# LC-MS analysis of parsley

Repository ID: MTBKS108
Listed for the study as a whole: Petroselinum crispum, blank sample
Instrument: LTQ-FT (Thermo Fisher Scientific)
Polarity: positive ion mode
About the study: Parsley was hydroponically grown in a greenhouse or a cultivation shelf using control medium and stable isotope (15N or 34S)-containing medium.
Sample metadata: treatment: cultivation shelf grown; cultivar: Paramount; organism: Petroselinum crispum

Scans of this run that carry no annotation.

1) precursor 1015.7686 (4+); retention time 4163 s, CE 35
Ion m/z: 1370.5941; 1369.8700; 1215.4246; 1214.6279; 1129.9585; 1081.0482; 1080.2133; 981.9517; 950.4586; 900.5400
Int.: 52; 50; 91; 43; 77; 100; 68; 47; 75; 56

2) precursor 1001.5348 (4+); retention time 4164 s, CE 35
Ion m/z: 1215.3423; 1166.3365; 1130.0457; 1081.2593; 1080.6521; 1080.0081; 1078.7303; 914.0183; 840.6375; 693.4279
Int.: 90; 100; 50; 31; 41; 34; 39; 46; 73; 56

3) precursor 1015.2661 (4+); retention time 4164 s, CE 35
Ion m/z: 1369.6830; 1215.4465; 1214.8008; 1130.0762; 1081.3167; 1080.3997; 986.0725; 950.2214; 913.4343; 900.6357
Int.: 78; 51; 72; 65; 32; 100; 36; 54; 35; 48

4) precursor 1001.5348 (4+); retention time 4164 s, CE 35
Ion m/z: 1280.6680; 990.2000; 982.4105; 964.4655; 946.2812; 942.9570; 892.4697; 838.9873; 732.6948; 689.8409
Int.: 43; 53; 69; 86; 45; 36; 42; 100; 32; 31

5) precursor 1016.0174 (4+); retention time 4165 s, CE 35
Ion m/z: 1370.1530; 1215.5159; 1130.9025; 1129.8793; 1081.0964; 1080.2336; 977.2327; 950.2722; 913.6548; 859.6158
Int.: 99; 99; 44; 93; 63; 99; 48; 100; 49; 62

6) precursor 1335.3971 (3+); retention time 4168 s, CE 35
Ion m/z: 1617.3945; 1608.1104; 1476.0671; 1475.3431; 1370.0995; 1282.7554; 1127.9531; 1121.1733; 1078.6161; 496.4752
Int.: 95; 85; 77; 56; 100; 49; 96; 47; 51; 46

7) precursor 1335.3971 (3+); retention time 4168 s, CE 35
Ion m/z: 1618.5760; 1617.6620; 1608.8071; 1607.9276; 1477.3920; 1476.0315; 1419.2880; 1369.6707; 1369.0220; 1080.3383
Int.: 16; 100; 23; 35; 19; 57; 26; 25; 17; 19

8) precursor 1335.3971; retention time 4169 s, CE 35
Ion m/z: 1254.5972; 1152.8347; 1081.0232; 1055.6266; 1048.9282; 1007.3635; 953.4092; 938.1071
Int.: 100; 13; 72; 15; 9; 36; 42; 37

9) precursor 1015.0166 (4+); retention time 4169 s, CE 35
Ion m/z: 1370.0963; 1369.3212; 1215.4097; 1214.7684; 1130.0073; 1080.8691; 1080.1543; 999.8462; 900.7559; 815.5760
Int.: 82; 68; 64; 100; 63; 74; 79; 54; 50; 52

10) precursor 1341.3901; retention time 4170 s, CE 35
Ion m/z: 1323.1206; 1322.4980; 1311.8132; 1304.6508; 1298.4470; 1282.9521; 1250.1672; 1243.9263; 1207.3850; 1178.3384
Int.: 77; 100; 41; 55; 78; 39; 64; 87; 48; 56

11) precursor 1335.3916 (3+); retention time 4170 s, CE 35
Ion m/z: 1748.5872; 1617.7341; 1608.5773; 1316.8370; 1296.2578; 1202.5922; 1072.4258; 892.9226; 788.9630; 381.4564
Int.: 21; 31; 100; 16; 35; 47; 31; 50; 23; 19

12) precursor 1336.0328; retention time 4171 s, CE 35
Ion m/z: 1291.5106; 1290.6599; 1206.9489; 1130.2622; 1127.9587; 1072.5659; 964.7942; 793.9668; 643.4792; 571.4734
Int.: 48; 100; 60; 50; 44; 42; 49; 48; 65; 81

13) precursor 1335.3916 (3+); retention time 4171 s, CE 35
Ion m/z: 1617.6449; 1504.1635; 1475.8390; 1418.6659; 1291.2054; 1272.6729; 1236.6461; 1041.6476; 892.4977; 889.5935
Int.: 38; 27; 100; 21; 18; 36; 9; 24; 47; 75

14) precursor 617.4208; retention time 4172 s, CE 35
Ion m/z: 599.5179; 598.9169; 581.4770; 525.4358; 511.4203; 413.4749; 364.4450; 225.1851; 221.1396; 207.2597
Int.: 35; 7; 9; 100; 3; 3; 4; 4; 10; 3

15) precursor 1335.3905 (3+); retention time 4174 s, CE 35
Ion m/z: 1739.3915; 1617.8693; 1369.9449; 1318.0337; 1311.2133; 1296.5234; 1291.9617; 1209.6477; 1080.1548; 951.5859
Int.: 10; 100; 21; 10; 36; 9; 20; 9; 21; 9

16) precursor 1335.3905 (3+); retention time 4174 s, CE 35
Ion m/z: 1655.1754; 1618.0217; 1617.3848; 1609.9617; 1608.8221; 1475.6907; 1419.3347; 1370.2006; 1290.8499; 771.3697
Int.: 36; 27; 100; 33; 99; 87; 45; 43; 24; 23

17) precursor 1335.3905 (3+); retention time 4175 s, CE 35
Ion m/z: 1617.9071; 1429.1566; 1329.4526; 1317.9985; 1316.7224; 1299.0719; 900.3820
Int.: 100; 18; 57; 41; 28; 23; 48

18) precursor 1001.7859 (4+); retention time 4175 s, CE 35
Ion m/z: 1240.3687; 1186.2300; 983.6533; 965.6919; 872.3210; 867.4209; 849.0980; 825.7162; 808.7111; 756.5573
Int.: 40; 37; 100; 28; 24; 28; 50; 20; 30; 27

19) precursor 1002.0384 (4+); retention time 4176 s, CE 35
Ion m/z: 1215.2990; 1165.9222; 1130.0535; 1127.5630; 1080.2183; 1078.6250; 983.3462; 922.8612; 913.2860; 840.4259
Int.: 99; 50; 68; 69; 79; 60; 88; 35; 100; 66

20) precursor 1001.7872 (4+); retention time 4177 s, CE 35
Ion m/z: 1369.4595; 1165.5935; 1080.1429; 983.6575; 922.9091; 839.4865; 808.8951; 807.7010; 759.1193; 491.3289
Int.: 32; 70; 43; 100; 25; 41; 36; 25; 42; 25

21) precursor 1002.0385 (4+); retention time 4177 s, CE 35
Ion m/z: 1369.6842; 1214.8260; 1165.8785; 1129.9443; 1127.6934; 1080.1174; 1078.4376; 983.6008; 946.6688; 914.0917
Int.: 34; 100; 96; 39; 45; 35; 52; 68; 30; 23

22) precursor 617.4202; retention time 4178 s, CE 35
Ion m/z: 599.4824; 581.4105; 525.4733; 511.4453; 459.4224; 299.3167; 233.1195; 225.1781; 221.1521; 209.1536
Int.: 42; 7; 100; 5; 4; 4; 4; 4; 6; 3

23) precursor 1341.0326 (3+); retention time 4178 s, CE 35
Ion m/z: 1748.3323; 1618.8390; 1617.9385; 1607.6254; 1420.2406; 1314.0856; 1304.1489; 1195.4744; 856.3030; 410.3050
Int.: 64; 86; 70; 100; 28; 98; 44; 66; 72; 57

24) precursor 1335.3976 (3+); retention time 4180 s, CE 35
Ion m/z: 1749.0929; 1618.7893; 1618.1403; 1617.2860; 1559.9607; 1419.8221; 1268.7722; 1213.5771; 1081.0300; 1072.3461
Int.: 36; 37; 100; 85; 31; 39; 36; 34; 29; 34

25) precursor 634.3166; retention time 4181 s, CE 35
Ion m/z: 559.3848; 505.2308; 488.3694; 402.3239; 385.3889; 359.1597; 313.1417; 295.1674; 238.1132; 209.0402
Int.: 18; 100; 14; 20; 17; 85; 31; 11; 9; 10

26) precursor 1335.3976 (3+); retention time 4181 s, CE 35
Ion m/z: 1618.6322; 1617.8003; 1609.1285; 1476.5524; 1475.4766; 1419.6666; 1370.7219; 1369.6746; 1130.5172; 1036.3036
Int.: 40; 87; 27; 100; 66; 36; 39; 30; 23; 24

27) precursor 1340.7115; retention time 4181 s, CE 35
Ion m/z: 1322.5908; 1294.8066; 1280.0494; 1215.0399; 1127.9999; 984.3263; 648.2850; 612.2275; 547.9265; 523.5324
Int.: 30; 42; 39; 100; 55; 31; 33; 15; 38; 25

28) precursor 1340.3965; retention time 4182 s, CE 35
Ion m/z: 1333.7480; 1295.0332; 1279.0277; 1264.4989; 1211.2852; 1032.6431; 822.1411; 638.1215
Int.: 17; 56; 100; 71; 26; 35; 33; 35

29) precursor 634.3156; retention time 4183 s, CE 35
Ion m/z: 559.3935; 505.2219; 488.3497; 402.2037; 385.4453; 359.1996; 313.1729; 295.0704; 237.9744; 209.1393
Int.: 16; 100; 20; 26; 15; 82; 33; 12; 10; 12

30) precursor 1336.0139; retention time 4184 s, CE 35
Ion m/z: 1317.5852; 1276.6520; 1267.0323; 1128.5239; 1124.6858; 1081.0361; 966.0455; 951.5527; 949.2688; 616.5731
Int.: 33; 100; 30; 18; 48; 23; 45; 31; 56; 27

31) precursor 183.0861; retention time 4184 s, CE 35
Ion m/z: 164.9533; 146.9887; 141.9822; 128.9761; 110.9638; 68.9337
Int.: 100; 58; 13; 10; 3; 4

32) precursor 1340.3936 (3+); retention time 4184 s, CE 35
Ion m/z: 1691.7471; 1618.4523; 1617.8322; 1609.1655; 1419.5795; 1331.8696; 1324.4463; 1168.0938; 782.3193; 756.6470
Int.: 56; 52; 100; 38; 53; 37; 27; 44; 27; 34

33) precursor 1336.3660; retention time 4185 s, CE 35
Ion m/z: 1299.3823; 1285.9392; 1269.6232; 1215.4406; 1168.4989; 1130.7623; 1078.7157; 1036.1722; 782.3590; 771.4263
Int.: 22; 33; 29; 37; 38; 30; 32; 57; 21; 100

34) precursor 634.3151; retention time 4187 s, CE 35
Ion m/z: 559.3452; 505.2249; 488.3682; 402.1978; 385.3154; 359.1713; 313.2684; 295.1223; 238.0562; 208.9916
Int.: 17; 100; 12; 19; 14; 81; 22; 7; 10; 12

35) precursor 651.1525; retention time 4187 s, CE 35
Ion m/z: 633.1973; 632.3663; 619.3044; 565.1653; 519.1425; 475.2710; 433.1819; 271.0710
Int.: 4; 3; 3; 7; 60; 4; 4; 100

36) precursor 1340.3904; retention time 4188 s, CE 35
Ion m/z: 1323.0522; 1322.0333; 1205.1659; 1147.4637; 1138.7998; 949.3723; 804.4379; 688.9603; 465.2140; 392.3561
Int.: 25; 34; 50; 48; 100; 42; 71; 69; 29; 23

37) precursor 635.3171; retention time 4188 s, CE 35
Ion m/z: 559.3409; 506.3270; 505.2697; 488.3692; 402.3095; 385.2025; 360.2578; 359.1827; 313.1359; 209.0779
Int.: 12; 21; 100; 11; 19; 17; 14; 71; 27; 10

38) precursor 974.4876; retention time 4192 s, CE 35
Ion m/z: 899.7159; 845.3693; 827.4756; 812.5236; 811.9230; 794.5425; 737.4530; 683.4671; 665.4086
Int.: 4; 14; 4; 100; 5; 8; 8; 42; 29

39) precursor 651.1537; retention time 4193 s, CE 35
Ion m/z: 565.0326; 519.2210; 475.1661; 433.1775; 271.0697
Int.: 5; 55; 3; 6; 100

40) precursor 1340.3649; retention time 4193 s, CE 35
Ion m/z: 1322.5601; 1321.3910; 1303.8723; 1295.5464; 1214.5806; 1153.5022; 1015.5020; 994.0071; 877.0991; 847.5413
Int.: 44; 27; 39; 87; 22; 80; 34; 30; 100; 64

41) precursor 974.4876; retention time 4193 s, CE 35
Ion m/z: 846.4153; 845.3976; 813.5439; 812.4359; 794.5751; 737.4512; 684.4589; 683.4299; 666.4855; 665.5167
Int.: 6; 17; 39; 100; 6; 6; 9; 38; 8; 23

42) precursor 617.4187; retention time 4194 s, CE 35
Ion m/z: 599.5071; 598.8427; 581.5182; 571.1122; 563.1545; 525.4464; 511.2938; 459.3928; 247.1395; 221.1929
Int.: 31; 11; 9; 4; 4; 100; 5; 5; 4; 14

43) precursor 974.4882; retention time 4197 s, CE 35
Ion m/z: 956.4116; 899.6665; 845.4028; 827.5480; 812.4246; 794.4410; 737.4320; 683.4075; 665.5573
Int.: 3; 3; 13; 4; 100; 6; 5; 34; 25

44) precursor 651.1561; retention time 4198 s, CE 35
Ion m/z: 565.0950; 519.1340; 433.2285; 271.0853
Int.: 8; 61; 6; 100

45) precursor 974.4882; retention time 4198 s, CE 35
Ion m/z: 846.4654; 845.3729; 813.4955; 812.4304; 794.5616; 737.5828; 684.4700; 683.4473; 666.5141; 665.4258
Int.: 6; 15; 42; 100; 8; 5; 12; 26; 14; 24

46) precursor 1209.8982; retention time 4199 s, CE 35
Ion m/z: 1148.1421; 953.2385; 541.2192; 538.0696
Int.: 52; 100; 45; 56

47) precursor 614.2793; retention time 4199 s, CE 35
Ion m/z: 597.0559; 596.3297; 595.4031; 591.6389; 568.5738; 542.1234; 541.3901; 527.5932; 479.3041; 428.3693
Int.: 80; 99; 100; 28; 30; 52; 32; 34; 26; 23

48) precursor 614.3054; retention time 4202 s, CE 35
Ion m/z: 598.4507; 596.3149; 595.3857; 582.2613; 577.7729; 569.6826; 568.5027; 517.8031; 479.4983; 425.4608
Int.: 18; 64; 100; 19; 21; 18; 17; 30; 17; 31

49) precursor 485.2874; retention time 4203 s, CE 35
Ion m/z: 476.7935; 467.7210; 466.9729; 455.1835; 453.3342; 426.4871; 371.1996; 367.2021; 313.2532; 287.1136
Int.: 39; 42; 100; 18; 18; 16; 24; 27; 34; 19

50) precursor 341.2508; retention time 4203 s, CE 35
Ion m/z: 323.3622; 283.1677; 247.2702; 109.0556
Int.: 100; 6; 6; 4

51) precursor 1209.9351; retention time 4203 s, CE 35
Ion m/z: 1191.5104; 1179.4263; 1163.4204; 1155.7559; 1140.6511; 1057.5747; 1047.6035; 887.3751; 855.6116; 657.5779
Int.: 88; 97; 100; 37; 72; 53; 38; 35; 44; 55

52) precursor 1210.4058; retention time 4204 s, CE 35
Ion m/z: 1201.3407; 1192.1458; 1177.7595; 1173.7932; 1048.7800; 1047.6628; 967.4404; 965.8403; 886.0720; 794.8123
Int.: 37; 54; 33; 57; 49; 100; 51; 29; 41; 31

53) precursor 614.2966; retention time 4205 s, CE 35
Ion m/z: 597.2648; 596.3907; 595.4111; 581.3005; 553.4602; 552.1757; 525.8690; 515.6258; 433.1492; 385.1417
Int.: 23; 100; 95; 27; 27; 24; 30; 25; 22; 31

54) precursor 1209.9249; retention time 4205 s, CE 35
Ion m/z: 1165.8336; 1149.6130; 1095.1804; 1048.0327; 1041.2728; 1023.5078; 980.0765; 900.2815; 877.9115; 733.7349
Int.: 39; 26; 48; 43; 100; 17; 39; 39; 24; 36

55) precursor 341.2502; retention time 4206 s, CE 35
Ion m/z: 323.2608; 283.1620; 135.1324; 109.0515
Int.: 100; 5; 4; 3

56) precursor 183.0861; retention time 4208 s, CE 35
Ion m/z: 164.9852; 147.0445; 141.8996; 129.0120; 110.9256; 68.9842
Int.: 100; 64; 15; 11; 4; 4

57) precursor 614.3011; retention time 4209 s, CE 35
Ion m/z: 597.3698; 596.3405; 595.4164; 581.3511; 578.6729; 573.0821; 568.8376; 541.1911; 537.7478; 508.0449
Int.: 33; 97; 100; 33; 29; 30; 28; 25; 25; 25

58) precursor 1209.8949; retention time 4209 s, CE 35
Ion m/z: 1127.8457; 1123.5964; 1119.6443; 1033.6313; 1003.3713; 962.1105; 942.4581; 915.5203; 883.7295; 627.4530
Int.: 100; 13; 23; 51; 66; 15; 19; 43; 14; 32

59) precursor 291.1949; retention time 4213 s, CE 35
Ion m/z: 273.1342; 255.2372; 245.1288; 233.0577; 231.1087; 217.1725; 207.1431; 197.1228; 189.1624; 150.9800
Int.: 100; 14; 17; 30; 13; 23; 45; 89; 14; 14

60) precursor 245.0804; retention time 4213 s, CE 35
Ion m/z: 206.9824; 188.9977
Int.: 5; 100

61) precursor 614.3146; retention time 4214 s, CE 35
Ion m/z: 604.4202; 596.5225; 595.4886; 582.3362; 577.4725; 567.5859; 556.5743; 529.8289; 357.2042; 350.9987
Int.: 15; 100; 70; 15; 16; 29; 16; 16; 15; 18

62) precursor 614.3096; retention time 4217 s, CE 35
Ion m/z: 596.8704; 596.2596; 595.3217; 569.6716; 567.4238; 553.5203; 547.5054; 462.7448; 425.4064; 387.0995
Int.: 20; 92; 100; 32; 21; 24; 20; 23; 19; 29

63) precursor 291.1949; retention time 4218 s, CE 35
Ion m/z: 273.1675; 255.2225; 245.1323; 233.1373; 219.1926; 217.2033; 207.1201; 197.1462; 189.0469; 147.0404
Int.: 100; 18; 12; 13; 12; 27; 19; 36; 10; 11

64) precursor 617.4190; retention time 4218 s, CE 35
Ion m/z: 599.6904; 598.9971; 581.5193; 525.4317; 433.2404; 373.2408; 364.3103; 341.3649; 299.3416; 221.1086
Int.: 36; 24; 13; 100; 5; 4; 6; 5; 4; 8

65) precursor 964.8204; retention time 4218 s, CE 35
Ion m/z: 946.3508; 935.5969; 931.7392; 920.0547; 864.7465; 807.9584; 800.4578; 607.2075; 425.3790; 290.1361
Int.: 100; 30; 31; 28; 41; 44; 29; 35; 31; 35

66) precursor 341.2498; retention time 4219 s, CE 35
Ion m/z: 323.2379; 247.2318; 135.0670
Int.: 100; 5; 3

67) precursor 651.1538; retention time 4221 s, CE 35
Ion m/z: 632.3780; 565.0827; 521.3545; 519.1585; 475.1873; 433.1407; 375.3562; 271.0654
Int.: 4; 4; 3; 60; 4; 5; 4; 100

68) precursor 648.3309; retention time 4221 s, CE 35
Ion m/z: 630.3795; 629.4239; 573.3636; 519.2958; 416.3826; 399.3209; 373.2766; 341.2403; 327.1235; 223.1008
Int.: 16; 9; 11; 100; 16; 8; 79; 15; 12; 14

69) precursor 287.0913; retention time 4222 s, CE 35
Ion m/z: 202.9818
Int.: 100

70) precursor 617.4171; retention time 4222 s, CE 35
Ion m/z: 600.3553; 599.3551; 581.5126; 525.5035; 511.4782; 391.2208; 389.2650; 364.3524; 221.1859; 197.2367
Int.: 5; 61; 9; 100; 5; 5; 4; 4; 15; 5

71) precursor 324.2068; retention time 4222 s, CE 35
Ion m/z: 268.1363; 212.0943
Int.: 100; 3

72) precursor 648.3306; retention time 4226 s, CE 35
Ion m/z: 630.3276; 629.5583; 573.4491; 519.2418; 416.1739; 399.3192; 373.2840; 341.2188; 327.2019; 223.0914
Int.: 8; 6; 11; 100; 21; 9; 74; 18; 14; 10

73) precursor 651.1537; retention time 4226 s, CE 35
Ion m/z: 633.3802; 565.2420; 521.4278; 520.7750; 519.1733; 433.0982; 375.3609; 271.1125
Int.: 3; 4; 8; 6; 63; 6; 4; 100

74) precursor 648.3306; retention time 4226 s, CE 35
Ion m/z: 573.2742; 520.3621; 519.3066; 502.1435; 416.2395; 374.2970; 373.2637; 341.2393; 327.1620; 223.0896
Int.: 8; 22; 100; 8; 18; 15; 73; 12; 10; 10

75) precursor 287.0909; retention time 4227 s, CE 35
Ion m/z: 203.0009
Int.: 100

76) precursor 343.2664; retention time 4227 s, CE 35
Ion m/z: 325.2268; 307.3395
Int.: 100; 4

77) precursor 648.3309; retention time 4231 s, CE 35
Ion m/z: 573.2082; 519.3857; 518.7580; 502.4085; 416.3123; 399.2252; 373.2976; 341.2841; 327.1806; 223.1707
Int.: 13; 100; 13; 7; 16; 8; 74; 11; 15; 12

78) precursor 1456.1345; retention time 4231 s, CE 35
Ion m/z: 1431.4945; 1426.0719; 1393.3256; 1293.9437; 865.3300; 463.3226
Int.: 61; 42; 53; 100; 62; 84

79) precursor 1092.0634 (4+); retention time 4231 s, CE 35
Ion m/z: 1318.5353; 1225.0438; 1073.6246; 1069.4053; 1060.0623; 942.1414; 929.6984; 893.5084; 756.2293; 531.3265
Int.: 45; 57; 100; 32; 28; 32; 92; 29; 31; 38

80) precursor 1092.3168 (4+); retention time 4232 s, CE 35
Ion m/z: 1657.3800; 1118.3544; 1073.1709; 1058.7616; 1055.7280; 985.3619; 936.7643; 929.4530; 767.5126; 690.0281
Int.: 63; 56; 56; 89; 68; 56; 60; 83; 100; 63

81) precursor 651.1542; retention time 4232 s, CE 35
Ion m/z: 632.2901; 565.1682; 521.4209; 520.7220; 519.1580; 475.2037; 433.1123; 375.2943; 374.1948; 271.0768
Int.: 4; 5; 6; 6; 65; 5; 7; 6; 3; 100

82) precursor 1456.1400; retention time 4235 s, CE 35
Ion m/z: 1438.4637; 1393.6250; 1326.8678; 1095.5649
Int.: 49; 100; 58; 38

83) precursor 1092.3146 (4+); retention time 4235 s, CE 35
Ion m/z: 1269.0747; 1073.6476; 1062.4846; 1057.9506; 1000.7311; 982.8929; 956.9822; 862.4733; 731.4240; 480.1046
Int.: 82; 100; 64; 78; 58; 69; 72; 59; 89; 72

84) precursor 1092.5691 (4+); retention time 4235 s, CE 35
Ion m/z: 1393.9923; 1326.9731; 1192.7072; 1118.9589; 1074.9642; 1048.0128; 1038.3964; 1004.3843; 979.9222; 497.6136
Int.: 55; 61; 76; 71; 48; 80; 61; 100; 43; 44

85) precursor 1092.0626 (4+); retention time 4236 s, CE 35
Ion m/z: 1766.4215; 1442.2324; 1376.1792; 1374.5640; 1063.5793; 976.9218; 929.6323; 915.5720; 800.1631; 652.5082
Int.: 60; 58; 67; 55; 100; 66; 81; 55; 57; 60

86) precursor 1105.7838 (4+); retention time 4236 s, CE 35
Ion m/z: 1397.7766; 1397.1656; 1391.5333; 1368.4926; 1362.6661; 1330.7418; 1330.0389; 1324.9623; 1072.7322; 1068.2125
Int.: 100; 84; 36; 49; 36; 88; 57; 66; 32; 35

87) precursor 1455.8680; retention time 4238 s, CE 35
Ion m/z: 1438.9242; 1279.1753; 1031.8289
Int.: 100; 38; 34

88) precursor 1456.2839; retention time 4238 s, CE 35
Ion m/z: 1438.9142; 1428.4546; 1419.3109; 1411.9670; 1392.9254; 1295.5172; 1247.2308; 1172.7266; 1154.9735; 993.7159
Int.: 100; 33; 30; 42; 55; 75; 47; 30; 59; 42

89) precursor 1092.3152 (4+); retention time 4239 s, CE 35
Ion m/z: 1259.7803; 1248.1768; 1074.9397; 1016.6085; 978.6855; 974.0664; 929.6318; 830.3169; 782.9687; 767.5940
Int.: 36; 100; 31; 28; 45; 45; 92; 70; 31; 33

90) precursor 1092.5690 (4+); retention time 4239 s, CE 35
Ion m/z: 1393.3163; 1391.3026; 1363.1355; 1258.9829; 1192.5532; 1143.4756; 1074.6858; 1065.1273; 1063.4022; 895.6136
Int.: 31; 100; 50; 40; 41; 49; 46; 32; 43; 43

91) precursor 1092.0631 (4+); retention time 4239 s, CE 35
Ion m/z: 1329.0291; 1268.7109; 1075.8269; 1073.4363; 1047.2893; 1046.2144; 1034.4061; 1001.5675; 848.9598; 753.0072
Int.: 66; 68; 68; 87; 72; 100; 83; 89; 82; 74

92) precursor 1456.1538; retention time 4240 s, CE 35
Ion m/z: 1438.8359; 1428.2581; 1426.8041; 1336.9199
Int.: 83; 72; 93; 100

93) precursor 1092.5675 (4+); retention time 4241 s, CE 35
Ion m/z: 1357.3909; 1280.4014; 1221.5997; 1192.1117; 1074.7078; 1072.3516; 1068.6313; 1054.5651; 1048.0687; 985.6843
Int.: 62; 44; 73; 51; 60; 67; 100; 52; 53; 62

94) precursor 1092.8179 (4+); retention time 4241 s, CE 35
Ion m/z: 1902.0378; 1393.2329; 1363.3851; 1314.1776; 1242.6128; 1215.5573; 1143.5262; 1074.3469; 1059.3203; 1055.0197
Int.: 24; 40; 59; 40; 38; 27; 58; 28; 100; 28

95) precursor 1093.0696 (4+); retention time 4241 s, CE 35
Ion m/z: 1412.5303; 1393.6338; 1363.1885; 1314.4308; 1215.7566; 1144.0399; 1143.4275; 1105.6736; 1059.4558; 1049.3645
Int.: 18; 13; 43; 57; 14; 25; 16; 25; 100; 15

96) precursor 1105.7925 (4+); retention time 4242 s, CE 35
Ion m/z: 1397.6228; 1396.8259; 1391.9744; 1391.2632; 1368.4862; 1330.9319; 1330.2621; 1325.1615; 1324.4987; 1072.5752
Int.: 100; 25; 40; 32; 22; 28; 83; 33; 37; 35

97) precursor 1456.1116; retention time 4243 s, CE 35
Ion m/z: 1414.9518; 1411.6495; 1381.8928; 1313.5781
Int.: 77; 100; 37; 40

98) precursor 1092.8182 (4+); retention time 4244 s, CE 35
Ion m/z: 1573.8590; 1314.2866; 1143.7394; 1130.4546; 1077.7502; 1074.7631; 1072.3856; 1063.7457; 1059.4722; 1008.5027
Int.: 24; 31; 70; 20; 28; 41; 25; 28; 100; 25

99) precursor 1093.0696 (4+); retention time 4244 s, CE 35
Ion m/z: 1394.0688; 1393.2191; 1363.2656; 1314.4454; 1221.8816; 1192.9104; 1143.9534; 1106.0039; 1059.5148; 1022.7788
Int.: 23; 22; 55; 31; 24; 22; 21; 18; 100; 14

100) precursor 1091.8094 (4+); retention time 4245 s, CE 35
Ion m/z: 1074.0013; 1073.3782; 1065.3491; 1063.8120; 984.9702; 983.5508; 959.3199; 809.5363; 659.6885; 424.4008
Int.: 55; 49; 23; 100; 45; 18; 29; 27; 19; 23

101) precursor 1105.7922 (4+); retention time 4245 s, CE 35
Ion m/z: 1397.7574; 1397.0341; 1391.7003; 1368.5262; 1362.9961; 1330.7850; 1330.0707; 1324.7185; 1286.3536; 1072.5245
Int.: 100; 72; 93; 49; 31; 100; 78; 77; 41; 56

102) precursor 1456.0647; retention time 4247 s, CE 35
Ion m/z: 1438.9489; 1437.7657; 1427.5220; 1385.2004; 1293.0465; 1090.9788; 1055.0386; 994.3986; 910.6703; 874.9745
Int.: 70; 87; 63; 100; 73; 80; 57; 15; 32; 17

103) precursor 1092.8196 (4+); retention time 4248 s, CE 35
Ion m/z: 1412.4174; 1394.2297; 1363.2020; 1313.9702; 1221.4565; 1192.6895; 1143.6370; 1060.6097; 1059.4302; 964.8245
Int.: 38; 32; 61; 27; 39; 40; 49; 23; 100; 24

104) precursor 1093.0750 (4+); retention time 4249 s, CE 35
Ion m/z: 1412.3356; 1393.7817; 1363.2494; 1314.2849; 1221.6744; 1192.6344; 1143.6970; 1105.8229; 1059.3087; 1022.6958
Int.: 47; 31; 76; 56; 40; 20; 61; 56; 100; 57

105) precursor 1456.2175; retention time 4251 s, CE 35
Ion m/z: 1429.6974; 1413.0693; 1303.2603; 1249.6920; 1074.3004; 921.5837; 707.2496; 453.3286
Int.: 59; 31; 87; 28; 64; 70; 100; 66

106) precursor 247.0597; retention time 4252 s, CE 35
Ion m/z: 232.0198; 217.0842
Int.: 100; 3

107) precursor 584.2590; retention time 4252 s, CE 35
Ion m/z: 566.3731; 565.3765; 555.3755; 539.4041; 511.3356; 404.2509; 403.2719; 402.2451; 304.2002; 280.1965
Int.: 15; 23; 15; 11; 8; 9; 36; 100; 18; 8

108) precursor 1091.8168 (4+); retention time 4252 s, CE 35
Ion m/z: 1076.2169; 1074.2367; 1061.8337; 1019.2257; 1005.7080; 944.4229; 932.3134; 911.5332; 794.2575; 767.4561
Int.: 100; 48; 93; 51; 51; 42; 57; 51; 56; 54

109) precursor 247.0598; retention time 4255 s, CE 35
Ion m/z: 232.0003
Int.: 100

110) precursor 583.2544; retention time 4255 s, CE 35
Ion m/z: 566.3737; 565.3932; 555.3710; 539.3300; 511.3981; 510.3395; 403.2307; 402.2212; 304.1417; 280.1936
Int.: 16; 21; 17; 14; 9; 8; 35; 100; 20; 8

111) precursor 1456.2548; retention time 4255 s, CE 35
Ion m/z: 1398.0317; 1355.0789; 1131.9730; 1065.2239; 882.0709
Int.: 19; 51; 29; 45; 100

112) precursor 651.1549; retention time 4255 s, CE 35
Ion m/z: 565.1247; 519.1152; 433.2202; 271.1104
Int.: 4; 59; 4; 100

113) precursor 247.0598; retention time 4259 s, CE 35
Ion m/z: 232.0025
Int.: 100

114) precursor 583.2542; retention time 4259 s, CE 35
Ion m/z: 568.3569; 566.3640; 565.3735; 555.3788; 539.3591; 511.3795; 510.2840; 403.2521; 402.2867; 304.1708
Int.: 9; 13; 21; 17; 13; 8; 8; 36; 100; 18

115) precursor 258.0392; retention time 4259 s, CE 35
Ion m/z: 251.0916; 245.7420; 243.0970; 240.1097; 239.1492; 230.2759; 229.2180; 222.2411; 217.1292; 215.2419
Int.: 65; 16; 19; 100; 56; 25; 19; 16; 32; 18

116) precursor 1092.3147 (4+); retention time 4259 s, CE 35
Ion m/z: 1714.4034; 1362.3167; 1279.7651; 1073.4485; 1067.9370; 1064.0276; 1059.7595; 1058.8694; 1043.8568; 1027.4653
Int.: 57; 100; 35; 36; 35; 47; 81; 65; 37; 67

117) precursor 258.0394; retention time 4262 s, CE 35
Ion m/z: 251.0043; 245.9920; 240.2388; 239.1420; 229.0740; 217.0132; 201.8732; 199.1753; 185.9760; 76.8901
Int.: 100; 28; 41; 61; 30; 28; 15; 11; 8; 9

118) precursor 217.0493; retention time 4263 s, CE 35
Ion m/z: 202.0103; 188.9936; 173.0055; 161.0289
Int.: 100; 78; 12; 13
